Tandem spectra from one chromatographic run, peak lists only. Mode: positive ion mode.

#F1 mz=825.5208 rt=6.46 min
390.2626=100.0 458.2488=26.3 391.2659=24.3 459.2514=8.6 757.5325=5.3 392.2655=3.2 758.5338=2.9 222.1100=2.1

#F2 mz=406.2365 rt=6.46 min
406.2361=100.0 387.2541=42.1 404.2399=18.8 387.7541=17.0 388.2578=16.8 276.1215=15.1 303.1757=12.8 247.1427=9.6 396.7602=9.6 268.1540=8.9 392.2023=8.9 144.1022=8.6 259.1436=8.2 197.0197=7.7 210.0398=7.7 182.1293=7.5 277.1230=7.5 224.1225=7.4 302.0920=7.4 287.6902=7.2 378.2485=7.2 168.1140=7.0

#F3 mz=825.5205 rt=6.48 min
390.2624=100.0 458.2491=23.6 391.2659=19.3 459.2513=6.2 757.5323=3.7 392.2669=2.9 222.1097=2.4 758.5336=2.4

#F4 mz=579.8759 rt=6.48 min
350.2700=100.0 256.0634=29.6 300.0893=27.5 453.1721=17.4 351.2709=16.8 455.1724=16.4 578.3272=15.2 228.0528=10.7 142.0874=10.0 457.1632=9.5 230.0481=9.2 301.0919=7.5 352.2775=7.4 456.1692=7.4 207.1721=7.2 368.2784=6.9 257.0677=6.4 318.1008=5.9 454.1648=5.5 464.1930=5.4 229.0632=4.5 179.1819=4.4

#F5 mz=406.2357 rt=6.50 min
406.2355=100.0 387.2546=42.5 387.7553=14.1 287.6841=6.9 378.2420=6.9 385.8984=6.9 167.0374=5.4 303.1929=4.9 397.2329=4.7 154.0228=4.6 314.1769=4.6 296.6872=4.5 177.1274=4.4 351.0644=4.4 175.0383=4.3 194.1198=4.3 266.1596=4.3 294.1806=4.3 389.2564=4.3 404.3028=4.3 370.2681=4.0 379.1175=4.0

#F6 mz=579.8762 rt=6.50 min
350.2697=100.0 300.0906=49.6 578.3314=33.9 455.1665=27.8 256.0652=27.0 351.2743=23.3 142.0874=15.6 453.1679=13.4 368.2800=12.2 228.0562=11.5 318.0899=11.5 298.0954=11.1 339.1646=9.1 352.2713=9.1 207.1771=7.6 471.1736=6.5 144.1078=6.4 228.0318=6.2 397.1266=6.2 254.0656=5.6 257.0706=5.6 119.0887=5.5

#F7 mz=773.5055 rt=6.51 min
406.2364=100.0 407.2401=22.7 408.2370=13.0 390.2552=2.4

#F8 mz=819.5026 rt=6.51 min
390.2622=100.0 458.2489=13.7 819.5118=10.6 284.0795=9.7 306.1337=7.4 450.2862=6.5 452.2290=5.8 350.2691=5.4 453.2327=5.2 351.2650=5.0 448.2202=4.8 784.4482=4.0 222.1109=3.7 816.5096=3.7 471.2871=3.5 637.4142=3.5 455.2786=3.5 307.1364=3.4 449.2186=3.3 166.0814=3.3 302.0854=3.2 409.1680=3.2

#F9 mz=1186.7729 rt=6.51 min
452.2335=100.0 819.5054=76.6 409.1670=70.8 390.2627=53.8 820.5079=39.1 391.1540=33.2 453.2384=24.3 410.1705=21.6 821.5092=18.8 470.2423=11.2 392.1534=8.5 302.1254=8.2 391.2633=7.2 825.5240=6.5 448.2276=6.2 437.1972=6.0 284.0822=6.0 822.5183=5.7 819.6507=5.0 458.2490=4.8 450.2241=4.6 816.4925=4.5

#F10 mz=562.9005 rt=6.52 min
562.9011=100.0 350.2663=79.7 389.2787=39.9 379.2610=35.2 370.2617=32.2 379.7689=32.2 286.6860=25.2 380.2683=24.9 421.2196=24.6 388.2675=24.3 351.2899=22.9 380.7736=20.9 95.1016=19.9 339.2276=19.3 309.2038=17.9 275.1301=17.6 253.1516=17.3 277.1841=17.3 361.7589=17.3 372.7567=16.9 267.1794=16.6 390.2414=16.6

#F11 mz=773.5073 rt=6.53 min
406.2357=100.0 407.2380=25.3 408.2362=13.5 409.2405=3.9 390.2604=2.5

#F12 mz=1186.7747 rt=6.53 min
452.2315=100.0 819.5019=97.8 409.1636=71.2 820.5046=50.3 390.2619=37.9 453.2334=30.7 391.1548=23.7 821.5031=12.6 454.2322=12.5 470.2424=12.1 410.1691=11.1 284.0812=10.7 448.2198=10.6 391.2630=9.7 437.1912=6.6 302.1281=6.6 392.1599=6.3 815.4868=5.7 449.2232=5.0 822.5055=5.0 458.2518=4.2 825.5208=3.9

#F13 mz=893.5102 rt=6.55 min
390.2608=100.0 522.3047=32.5 391.2665=26.3 523.3087=12.3 406.1826=11.5 757.5303=11.2 526.2300=10.6 407.1798=7.7 758.5249=7.1 524.3167=6.8 527.2353=6.5 390.3318=5.4 528.2802=4.5 760.5399=4.1 350.2609=4.0 392.2675=4.0 523.3777=3.9 408.1814=3.8 242.1336=3.7 133.1029=3.5 616.3126=3.5 127.9572=3.4

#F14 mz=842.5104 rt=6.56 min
390.2637=100.0 475.2417=42.7 406.2411=33.7 391.2674=22.0 474.2785=17.2 476.2282=14.3 166.0858=14.2 350.2714=13.2 230.0469=11.7 473.2859=9.7 475.2884=9.7 625.3070=9.7 626.3074=9.2 792.4681=8.8 231.0339=8.5 656.9137=8.2 325.0925=8.0 357.1719=8.0 397.1562=8.0 198.0124=7.8 291.1469=7.8 397.1126=7.8

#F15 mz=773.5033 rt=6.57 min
406.2362=100.0 771.4855=25.7 390.2635=25.0 407.2400=21.2 408.2388=8.3 404.2430=6.6 773.4954=6.2 391.2634=5.3 403.1933=4.6 390.3213=3.4 570.8859=3.4 222.1107=3.2 571.3901=3.0 428.3028=3.0 387.2526=2.8 483.7780=2.6 102.0548=2.5 369.2385=2.5 406.1830=2.5 340.2017=2.5 103.9840=2.4 431.2158=2.4

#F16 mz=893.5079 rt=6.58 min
390.2624=100.0 522.3023=32.7 391.2625=27.2 406.1856=24.9 392.2675=15.5 524.3140=13.1 526.2391=12.9 523.3127=11.1 757.5361=10.4 758.5354=9.9 176.0641=7.9 407.1889=7.9 223.0919=6.7 166.0871=5.9 526.2918=5.0 528.3240=4.9 213.1524=4.8 529.2593=4.6 523.1521=4.5 259.8398=4.4 442.1500=4.4 320.9903=4.4

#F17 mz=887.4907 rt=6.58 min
406.1837=100.0 522.3054=73.1 390.2631=36.2 523.3043=30.1 517.3537=23.4 520.3198=20.4 520.2216=18.6 391.2629=18.4 260.0201=18.2 521.3383=15.8 352.1031=15.5 521.2289=11.4 504.2913=11.2 757.5561=11.2 388.2516=10.9 518.2719=10.6 523.2018=10.6 524.3126=10.4 673.3148=10.3 278.0269=10.1 307.0491=9.8 306.0633=9.0

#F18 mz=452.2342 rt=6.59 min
452.2331=100.0 302.0926=23.4 270.0813=11.2 210.0418=9.9 246.0646=9.0 450.3378=8.0 284.0820=7.8 333.2433=7.8 391.2641=6.9 136.0050=6.8 253.0953=6.8 372.2444=6.5 449.2890=6.2 228.0534=6.1 395.2161=6.1 196.0796=6.0 256.0841=6.0 441.4136=6.0 304.1016=5.8 360.1846=5.8 396.2297=5.8 305.1617=5.7

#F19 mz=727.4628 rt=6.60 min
390.2619=100.0 727.4620=58.8 391.2650=19.1 392.2663=6.0 166.0824=5.7 222.1096=4.1 362.2325=3.7 365.2357=3.4 375.1979=3.1 387.2482=2.9 226.9595=2.8 245.1072=2.8 363.1949=2.7 167.0862=2.7 217.1167=2.7 483.2702=2.7 570.8979=2.7 591.2610=2.7 182.1234=2.6 354.2711=2.5 357.2060=2.5 725.4022=2.5

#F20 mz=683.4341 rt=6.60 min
390.2622=100.0 683.4359=44.1 222.1098=20.5 391.2648=16.5 388.2435=8.7 166.0874=8.4 392.2649=7.9 112.0605=4.9 317.2180=4.8 451.2993=4.6 146.0610=4.3 229.1626=4.1 620.3329=4.0 499.2211=3.9 513.2328=3.6 123.1164=3.6 171.1315=3.6 371.1646=3.5 237.1307=3.4 299.1798=3.4 503.2984=3.4 116.1316=3.3

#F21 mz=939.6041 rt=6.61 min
572.3311=100.0 573.3342=43.4 574.3333=31.1 390.2616=26.9 578.3329=20.7 576.3264=13.7 572.4350=12.2 569.3127=10.3 571.2848=9.5 501.2956=9.2 570.2487=8.5 445.2687=8.3 355.1633=7.9 163.1095=7.4 385.2142=7.3 387.1816=6.8 388.2829=6.8 570.3335=6.8 378.2497=6.6 391.2732=6.6 461.5211=6.5 697.4076=6.5

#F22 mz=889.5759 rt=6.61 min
390.2625=100.0 522.3046=60.6 391.2676=44.7 406.1840=44.7 523.3083=26.2 520.3235=21.1 324.0732=19.6 757.5398=19.0 407.1867=15.3 758.5585=15.2 321.1524=12.6 521.3273=12.4 520.2764=12.2 352.1017=12.0 518.3035=12.0 490.1949=11.8 278.0391=11.6 523.1930=10.9 524.2145=10.7 354.1176=10.2 249.1622=10.0 314.1943=10.0

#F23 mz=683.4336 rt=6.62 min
390.2617=100.0 683.4363=53.2 391.2639=14.9 319.2220=7.5 222.1097=6.0 166.0817=5.6 388.2411=3.5 318.1963=3.0 165.0748=2.9 350.2769=2.9 442.3246=2.8 389.6676=2.6 652.3867=2.5 315.2231=2.4 317.2041=2.4 155.0690=2.3 377.2160=2.3 344.2241=2.3 358.0753=2.2 588.4124=2.2 640.4344=2.2 194.1248=2.1

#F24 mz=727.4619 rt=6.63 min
390.2608=100.0 727.4576=28.9 391.2658=28.8 222.1116=10.3 392.2709=6.3 166.0817=5.0 388.2425=4.3 341.2028=3.5 226.9517=3.4 389.2568=3.2 363.1930=3.2 359.2153=3.1 379.7405=3.0 211.0472=2.8 341.7361=2.8 361.2375=2.5 724.4697=2.3 355.2056=2.2 371.2213=2.2 176.0675=2.2 380.1945=2.1 358.1958=2.1

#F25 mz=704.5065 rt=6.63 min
390.2614=100.0 341.2666=37.0 391.2647=25.0 222.1102=5.7 166.0840=5.3 342.2698=4.6 392.2679=2.9 388.2447=2.4 341.2090=2.0

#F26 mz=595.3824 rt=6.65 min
595.3798=100.0 390.2593=18.1 226.9522=15.0 402.0259=7.6 503.3371=7.0 396.2404=6.8 144.1031=6.6 284.0051=6.6 236.0524=6.4 158.9673=6.1 214.1583=6.1 212.0576=6.0 204.1097=5.7 214.1146=5.7 244.0606=5.7 257.1349=5.7 319.2230=5.7 354.1577=5.7 492.2269=5.7 386.7185=5.5 560.3332=5.5 163.1090=5.4

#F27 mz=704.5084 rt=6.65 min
390.2620=100.0 341.2662=59.9 391.2625=27.0 166.0836=7.1 222.1093=7.0 342.2695=5.4 392.2683=2.9

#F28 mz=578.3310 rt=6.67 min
578.3298=100.0 338.1570=29.8 241.1056=16.9 295.1133=8.2 324.1434=7.9 350.2690=7.8 176.0694=7.8 281.0968=6.1 464.1894=6.1 408.1600=5.0 339.1597=5.0 422.1819=4.0 378.2209=3.6 465.2108=3.4 465.1817=3.0 322.1201=2.8 292.1314=2.8 392.1694=2.8 297.1273=2.4 337.1525=2.4 343.9029=2.4 140.8804=2.3

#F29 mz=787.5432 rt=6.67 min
420.2722=100.0 390.2593=34.2 374.2667=24.5 421.2755=21.6 391.2664=15.9 375.2733=8.1 422.2717=5.9 421.2355=4.2 419.1812=3.9 376.2676=3.8 222.1100=3.1 420.1927=2.5 787.5384=2.4 486.7405=2.4 196.9412=2.3 295.1716=2.3 253.1168=2.2 574.3086=2.2 253.0756=2.2 392.2677=2.1 600.9051=2.1 399.6909=2.1

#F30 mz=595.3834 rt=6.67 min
595.3792=100.0 390.2596=15.8 331.1783=7.8 231.0914=7.0 338.1581=6.1 487.6543=6.0 392.1901=5.4 183.1155=5.0 510.2823=5.0 481.2933=4.9 523.2856=4.9 169.1632=4.7 199.0950=4.7 378.2253=4.7 506.7725=4.7 593.2841=4.6 133.0823=4.5 243.1195=4.5 259.1112=4.5 387.7527=4.5 141.0837=4.3 520.2150=4.3

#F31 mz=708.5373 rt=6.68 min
341.2668=100.0 390.2614=20.3 342.2697=20.2 391.2647=9.9 166.0832=2.7 343.2716=2.0

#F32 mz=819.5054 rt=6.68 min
390.2612=100.0 391.2633=30.9 819.5013=29.8 452.2356=28.5 409.1595=27.3 458.2482=25.0 250.1085=19.4 453.2420=18.5 450.2815=17.1 251.1116=15.6 284.0790=15.5 238.0784=14.2 816.5028=13.0 302.0947=12.1 274.0954=11.9 268.1146=11.2 448.2558=11.2 449.2193=10.7 166.0842=10.6 228.0486=10.4 450.2235=10.0 454.2373=10.0

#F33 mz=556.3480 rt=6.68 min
538.3356=100.0 539.3397=30.2 520.3215=30.1 413.2013=17.4 316.1781=15.0 167.1449=14.9 521.3315=12.7 412.1951=10.3 315.1680=10.0 292.2326=9.5 524.3162=9.1 540.3248=8.5 195.1827=8.1 556.3539=8.0 302.1593=6.8 442.1986=6.6 227.1028=6.5 121.1015=6.3 226.1079=6.2 434.3033=6.2 351.2647=6.1 541.3483=6.1

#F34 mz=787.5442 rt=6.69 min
420.2725=100.0 421.2737=30.1 390.2595=22.7 374.2632=8.6 391.2650=7.8 422.2788=4.1 423.3006=3.5 375.2692=3.2 419.1813=2.6 166.0835=2.2

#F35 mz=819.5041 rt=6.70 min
390.2621=100.0 452.2327=41.2 391.2672=25.4 458.2440=21.1 250.1058=20.7 819.5089=19.5 409.1598=15.7 450.2750=12.1 268.1137=11.3 420.2869=10.8 757.5165=10.4 284.0828=9.7 391.1582=8.8 437.1943=8.8 451.2834=8.5 816.5335=8.4 372.2528=8.1 815.5145=7.7 275.1597=7.5 166.0868=6.9 455.2922=6.8 453.2368=6.7

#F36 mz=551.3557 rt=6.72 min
551.3558=100.0 287.1436=5.7 465.2422=5.5 466.2416=5.1 331.1823=5.0 186.0822=4.5 232.1155=4.4 341.2693=4.1 465.2866=4.0 525.2231=4.0 217.0636=3.8 415.7581=3.8 85.8749=3.6 371.2102=3.6 394.7409=3.6 481.9229=3.6 485.6615=3.6 462.2477=3.4 263.1318=3.3 542.4720=3.3 161.1301=3.2 199.1028=3.2

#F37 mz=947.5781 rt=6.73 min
580.3101=100.0 408.1633=38.5 578.3291=33.3 464.1917=25.6 581.3106=23.4 324.1431=22.1 579.3318=21.2 281.0979=15.9 322.1252=15.0 409.1678=12.8 582.3181=11.3 426.1724=10.1 465.1940=9.9 576.3121=8.2 325.1433=7.3 390.2550=6.4 176.0718=6.4 351.1297=5.6 222.0735=5.1 562.2946=5.1 379.1600=5.0 295.1150=4.9

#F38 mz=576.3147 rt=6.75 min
576.3182=100.0 464.1902=75.3 408.1635=46.0 324.1445=40.1 338.1603=31.4 281.1038=20.4 441.1559=18.5 295.1146=17.5 209.0813=17.1 573.3519=16.1 390.2697=14.1 300.0877=13.0 223.1437=12.2 379.2918=12.2 392.1737=11.8 350.2706=11.2 241.1060=10.6 396.3012=10.4 393.1711=10.2 400.1976=10.2 175.1147=10.0 231.1042=10.0

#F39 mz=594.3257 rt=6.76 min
594.3271=100.0 478.2055=54.1 479.2100=19.7 338.1574=8.9 390.2605=8.4 176.0681=6.8 241.1047=4.4 336.1386=4.3 576.3118=4.3 295.1148=3.7 387.2453=3.6 480.2082=3.4 392.1719=3.3 350.2686=3.0 279.1065=2.9 391.2665=2.6 592.2913=2.6 393.1772=2.5 492.2163=2.4 339.1588=2.4 418.2498=2.3 425.1678=2.3

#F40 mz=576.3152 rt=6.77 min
576.3167=100.0 338.1564=46.7 539.3419=27.2 464.1913=23.4 408.1682=19.5 409.1696=17.9 241.1056=16.2 573.3499=16.2 295.1166=15.7 176.0708=14.8 555.3367=14.2 339.1562=13.7 336.1387=13.1 556.3366=12.2 296.1250=11.3 523.4186=11.3 421.1080=11.1 390.2641=10.9 438.2173=10.9 127.1101=10.8 281.1018=10.6 439.2123=10.2

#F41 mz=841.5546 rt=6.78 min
474.2827=100.0 475.2873=30.3 476.3000=28.3 390.2628=16.4 478.2001=13.7 477.3047=6.3 478.3084=5.7 391.2601=5.5 479.2142=5.1 839.4774=4.9 473.2458=4.5 476.2408=4.5 153.0550=4.4 473.3076=4.0 344.2236=3.8 477.1724=3.5 176.0729=3.5 304.0949=3.4 112.8794=3.4 230.0431=3.3 475.8859=3.0 838.4079=3.0

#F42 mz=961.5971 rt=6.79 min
594.3264=100.0 478.2068=82.6 595.3289=24.7 479.2097=19.7 596.3311=7.3 338.1568=3.8 576.3176=3.4 480.2107=3.4 295.1170=2.1

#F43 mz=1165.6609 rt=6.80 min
594.3255=100.0 478.2053=41.2 595.3282=31.0 479.2080=8.6 596.3312=8.4 295.1176=3.7 576.3165=2.7 338.1585=2.2

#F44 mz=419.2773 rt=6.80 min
419.2762=100.0 266.1022=11.9 308.1518=8.9 298.0823=8.8 119.0929=8.4 166.1406=8.1 208.0973=8.1 380.2222=7.9 253.1679=7.6 291.1984=7.6 319.2320=7.6 398.2326=7.6 166.0777=7.4 219.1023=7.4 326.1525=7.4 164.0742=7.2 261.1147=7.0 319.1881=7.0 345.2298=7.0 375.2708=7.0 247.0646=6.9 371.1950=6.9

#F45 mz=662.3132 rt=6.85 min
478.2049=100.0 594.3238=92.7 595.3265=26.9 479.2099=25.5 394.1819=24.0 263.0893=22.4 390.2596=16.7 338.1557=12.7 241.1032=11.7 295.1160=10.2 617.3085=10.2 576.3184=9.8 336.1398=9.7 596.3228=8.0 296.1126=6.7 560.3149=6.1 136.0351=6.0 292.2381=5.8 395.1878=5.6 479.2787=5.5 616.3102=5.5 579.3181=5.4

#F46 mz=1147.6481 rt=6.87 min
576.3127=100.0 594.3220=47.4 577.3148=41.8 578.3245=37.5 595.3270=24.7 478.2047=20.8 579.3329=20.4 572.3444=10.7 479.2087=10.4 538.3402=8.4 596.3265=7.9 573.3431=7.6 152.0723=6.9 580.3196=6.2 316.1783=6.0 464.1921=5.7 539.3342=5.6 408.1500=5.3 459.1246=5.1 592.3082=4.4 324.1442=4.1 506.1860=4.1

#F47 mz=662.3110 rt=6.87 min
478.2028=100.0 594.3233=99.3 390.2594=60.5 479.2073=59.0 263.0861=45.5 595.3253=26.6 394.1849=24.9 338.1553=21.3 393.1881=15.7 391.2590=14.5 480.2898=14.3 295.1165=14.0 241.1077=13.8 577.3116=13.8 176.0702=13.0 158.9671=12.3 331.2364=10.9 395.2014=10.8 558.3238=10.6 576.3164=10.6 604.3745=10.6 166.0861=10.2

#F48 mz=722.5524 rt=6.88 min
355.2831=100.0 356.2856=24.5 390.2617=17.7 357.2895=4.3 353.2654=3.4 391.2638=3.3 357.2082=2.3 166.0863=2.2

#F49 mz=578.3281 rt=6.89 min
576.3156=100.0 578.3322=40.1 408.1592=37.2 338.1552=22.2 176.0704=20.6 324.1420=17.8 281.0976=14.0 295.1121=13.8 325.1440=13.3 464.1831=12.6 422.1745=12.2 350.2662=12.0 166.0995=11.5 441.2216=10.9 395.7658=10.7 322.1327=10.0 199.1093=9.5 410.1725=9.3 544.2908=9.3 199.0082=8.7 227.0815=8.6 413.2163=8.4

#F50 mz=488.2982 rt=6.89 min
488.3014=100.0 390.2622=76.4 391.2642=40.6 485.3345=16.9 486.3431=14.8 403.2023=14.2 166.0833=12.8 350.2679=11.9 384.2690=11.4 431.2193=11.2 265.1503=10.8 366.1466=10.4 480.2946=10.3 124.1254=9.9 256.0555=9.6 290.1972=9.4 485.2405=9.4 167.0885=9.2 391.4657=9.2 143.9494=9.0 313.1400=8.6 170.9881=8.5

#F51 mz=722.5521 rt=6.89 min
355.2828=100.0 356.2847=25.3 390.2616=15.0 357.2907=4.7 391.2645=4.0 353.2639=3.8 166.0855=2.2

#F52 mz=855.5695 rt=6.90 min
488.2996=100.0 489.3043=41.1 485.3336=30.3 390.2611=30.2 490.3059=14.3 486.3337=10.2 487.3297=9.9 391.2574=9.4 391.2937=8.4 822.4743=8.1 499.7676=6.8 166.0881=6.6 447.2657=6.6 512.7994=6.5 137.0796=6.0 419.2664=6.0 261.0760=5.7 732.3454=5.7 187.1507=5.3 367.3282=5.3 176.0691=5.2 553.7624=5.2

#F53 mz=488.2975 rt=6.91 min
390.2625=100.0 488.2995=81.6 485.3387=40.9 486.3413=31.6 391.2633=26.6 350.2648=13.5 473.3597=10.2 354.1955=9.1 138.0576=7.5 455.3475=7.4 431.2245=7.3 109.1092=6.8 276.0554=6.8 359.2160=6.8 480.7718=6.6 227.0430=6.4 202.0039=6.2 433.2124=6.1 430.2276=6.0 237.0260=5.6 268.1238=5.6 349.6739=5.6

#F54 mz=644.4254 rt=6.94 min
644.4247=100.0 431.3258=22.8 419.2881=18.3 432.3290=9.3 475.3132=9.2 390.2675=7.3 420.2901=5.5 277.1766=3.4 626.4127=3.3 391.2617=3.2 421.2932=2.9 458.3036=2.3 277.2039=2.2 275.7048=2.2 401.0050=2.1 431.4212=2.1 464.5220=2.1 498.2863=2.1 355.2782=1.9 401.2801=1.9 432.6788=1.9 277.1432=1.9

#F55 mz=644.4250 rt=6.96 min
644.4253=100.0 419.2865=36.8 431.3234=29.1 432.3258=12.4 475.3176=10.4 626.4174=6.2 476.3101=4.8 627.3983=3.8 433.3352=3.5 345.2499=3.3 421.2935=3.3 457.2974=3.0 477.3282=3.0 420.2933=2.8 627.4315=2.8 334.2242=2.6 391.2531=2.6 243.1754=2.5 434.1707=2.4 279.1626=2.3 181.1279=2.2 612.4894=2.2

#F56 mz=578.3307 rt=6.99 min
578.3299=100.0 295.1154=20.7 338.1577=20.5 422.1782=9.7 241.1052=8.9 560.3174=7.8 336.1401=7.6 561.3251=7.2 576.3165=5.4 176.0685=4.2 339.1632=3.7 360.2120=2.9 355.2808=2.8 296.1214=2.3 340.1633=2.2 297.1136=2.1 138.0528=2.0 223.0951=1.9 364.1418=1.8 325.0996=1.6 408.1579=1.6 492.2906=1.5

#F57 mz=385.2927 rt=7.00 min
385.2927=100.0 319.1643=12.8 365.2900=10.7 345.1737=9.0 281.1546=8.7 367.2364=8.7 158.0824=8.3 323.1968=7.9 374.1259=7.7 179.0711=7.0 174.0491=6.9 363.1701=6.9 383.2800=6.9 115.0592=6.7 246.0204=6.6 257.1122=6.4 273.2515=6.2 208.1728=6.1 256.2581=6.1 320.1761=6.1 339.2606=6.1 114.0580=5.9

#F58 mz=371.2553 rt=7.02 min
351.2715=100.0 350.2679=44.8 371.2587=38.2 369.2623=26.0 142.0873=17.4 352.2737=13.2 143.0895=10.3 360.7542=8.2 99.0093=7.6 355.3236=7.6 233.2232=7.5 145.1048=7.2 163.1548=7.2 278.2454=6.8 295.2467=6.6 98.0972=6.5 180.1861=6.3 189.1570=6.3 200.1326=6.3 191.9070=6.1 159.1125=5.8 257.1669=5.8

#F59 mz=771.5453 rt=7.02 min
404.2755=100.0 390.2608=77.0 405.2816=22.5 391.2664=17.7 166.0824=16.2 355.2819=15.6 771.5508=9.8 222.1136=9.3 344.2281=9.0 164.1198=7.5 277.2735=7.5 279.1558=7.4 213.0501=7.1 552.1094=6.8 362.2250=6.7 442.2658=6.5 768.4387=6.5 384.8578=6.3 399.2691=6.0 481.1448=5.9 699.9888=5.9 295.1100=5.7

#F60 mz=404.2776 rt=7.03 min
404.2767=100.0 344.2198=7.1 236.1274=6.5 180.0989=5.3 369.7229=3.4 402.2651=3.4 331.1888=3.1 112.0812=2.8 247.1703=2.8 203.0317=2.7 161.1373=2.6 181.1303=2.5 303.1716=2.5 335.2506=2.5 362.1986=2.5 401.3211=2.5 171.0320=2.4 248.9100=2.4 121.9945=2.4 372.1570=2.4 402.3213=2.4 193.0611=2.2

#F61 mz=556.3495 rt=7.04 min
538.3356=100.0 539.3425=29.4 320.2209=21.8 167.1429=11.8 520.3284=9.8 292.2183=9.5 541.3526=8.2 540.3411=7.7 398.1640=7.5 539.2214=7.5 556.3510=7.5 316.1753=6.9 120.0829=6.3 385.6583=6.1 239.0831=5.1 398.1918=5.1 554.3560=5.1 223.1736=5.0 257.0422=5.0 402.2092=5.0 201.1078=4.9 339.6710=4.9

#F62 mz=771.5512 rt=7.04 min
404.2758=100.0 390.2612=73.2 355.2795=31.9 391.2666=20.9 405.2774=20.9 401.3196=10.3 771.5450=10.3 529.7839=10.0 356.3091=8.9 180.1034=8.6 223.1101=8.4 296.1808=8.4 260.1564=7.9 322.1562=7.9 226.9510=7.8 527.2628=7.8 675.4628=7.6 356.2710=7.4 699.1196=7.4 251.1097=7.3 344.2220=7.3 427.2226=7.3

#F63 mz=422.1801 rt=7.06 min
422.1808=100.0 355.2776=37.5 356.2819=30.4 420.2785=14.2 285.0962=8.5 254.1433=8.3 147.1208=7.8 203.1027=7.8 168.9871=7.5 419.3322=7.5 394.2500=7.4 284.9618=7.1 142.0854=6.8 159.1150=6.4 111.0427=6.1 408.3116=6.1 204.0597=5.9 287.1971=5.8 351.2831=5.8 252.1328=5.6 293.1778=5.6 169.0492=5.5

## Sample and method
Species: Cyanobacteria
Mass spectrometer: maXis
Preparation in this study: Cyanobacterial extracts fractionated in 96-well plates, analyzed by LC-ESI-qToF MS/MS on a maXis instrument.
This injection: method: LC-ESI-qToF MS/MS, maXis
Project: Cyanobacteria
